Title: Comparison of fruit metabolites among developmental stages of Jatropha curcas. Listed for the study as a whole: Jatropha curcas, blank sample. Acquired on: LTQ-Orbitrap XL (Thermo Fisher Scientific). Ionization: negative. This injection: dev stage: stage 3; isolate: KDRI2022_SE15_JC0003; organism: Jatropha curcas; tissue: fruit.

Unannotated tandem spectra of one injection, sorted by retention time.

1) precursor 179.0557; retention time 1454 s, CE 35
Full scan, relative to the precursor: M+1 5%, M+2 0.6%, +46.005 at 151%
DOMINANT [60-100%]	89.0464,143.0886,160.9031
MAJOR [25-60%]	113.0686,118.9631
MINOR [5-25%]	71.0684,87.0668,101.1192,125.0646,130.8885,135.0966,149.0005
TRACE [0-5%]	59.0089,117.0673,159.0166

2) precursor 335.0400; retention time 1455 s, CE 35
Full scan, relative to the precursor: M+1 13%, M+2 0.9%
DOMINANT [60-100%]	182.9903

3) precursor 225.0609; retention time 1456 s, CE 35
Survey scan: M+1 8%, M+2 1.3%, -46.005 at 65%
DOMINANT [60-100%]	179.0489

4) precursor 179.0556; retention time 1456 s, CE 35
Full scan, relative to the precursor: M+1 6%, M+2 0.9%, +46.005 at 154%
DOMINANT [60-100%]	88.9684,143.0845,161.0304
MAJOR [25-60%]	118.9264
MINOR [5-25%]	71.0465,87.0640,101.0011,105.9262,106.8855,113.0493,125.0700,130.9706,148.9673
TRACE [0-5%]	59.0507,117.0565,135.0593,151.0142,159.0154

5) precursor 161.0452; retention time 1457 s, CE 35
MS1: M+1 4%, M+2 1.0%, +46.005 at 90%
DOMINANT [60-100%]	113.0750,131.0108
MAJOR [25-60%]	89.0190,97.1013,101.1035,124.9559,143.0665
MINOR [5-25%]	59.0830,71.0583,73.0901,83.0853,85.0710,87.0493,99.0680,114.9520,133.0003
TRACE [0-5%]	74.9861,103.1143,117.1046,128.9980,141.1021

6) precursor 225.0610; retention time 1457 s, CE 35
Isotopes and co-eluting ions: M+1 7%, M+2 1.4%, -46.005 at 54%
DOMINANT [60-100%]	178.9012

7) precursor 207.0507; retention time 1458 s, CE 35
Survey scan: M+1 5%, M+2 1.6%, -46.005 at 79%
DOMINANT [60-100%]	161.0712
MAJOR [25-60%]	173.0999
MINOR [5-25%]	73.9896
TRACE [0-5%]	162.9801,189.0823

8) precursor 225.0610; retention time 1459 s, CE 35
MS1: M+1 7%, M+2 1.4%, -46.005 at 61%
DOMINANT [60-100%]	179.0453

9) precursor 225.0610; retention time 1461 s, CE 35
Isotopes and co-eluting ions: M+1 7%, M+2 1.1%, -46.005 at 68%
DOMINANT [60-100%]	178.9285

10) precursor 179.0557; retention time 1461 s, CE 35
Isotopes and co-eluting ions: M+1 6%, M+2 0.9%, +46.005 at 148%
DOMINANT [60-100%]	88.9871,142.9993,160.9260
MAJOR [25-60%]	118.9229
MINOR [5-25%]	59.0791,71.0493,87.0498,101.0249,113.0740,131.1468,148.9227
TRACE [0-5%]	116.9750,125.0651,134.9878,151.0458,158.9633

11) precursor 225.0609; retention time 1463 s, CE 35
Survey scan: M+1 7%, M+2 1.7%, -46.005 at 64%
DOMINANT [60-100%]	179.0020

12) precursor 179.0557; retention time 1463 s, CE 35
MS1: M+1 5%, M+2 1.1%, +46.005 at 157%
DOMINANT [60-100%]	88.9456,143.0241,160.9645
MAJOR [25-60%]	119.0329,130.9379
MINOR [5-25%]	87.0306,101.0314,112.9854,125.0102,135.0440,148.9829
TRACE [0-5%]	116.9180,151.0554,159.1527
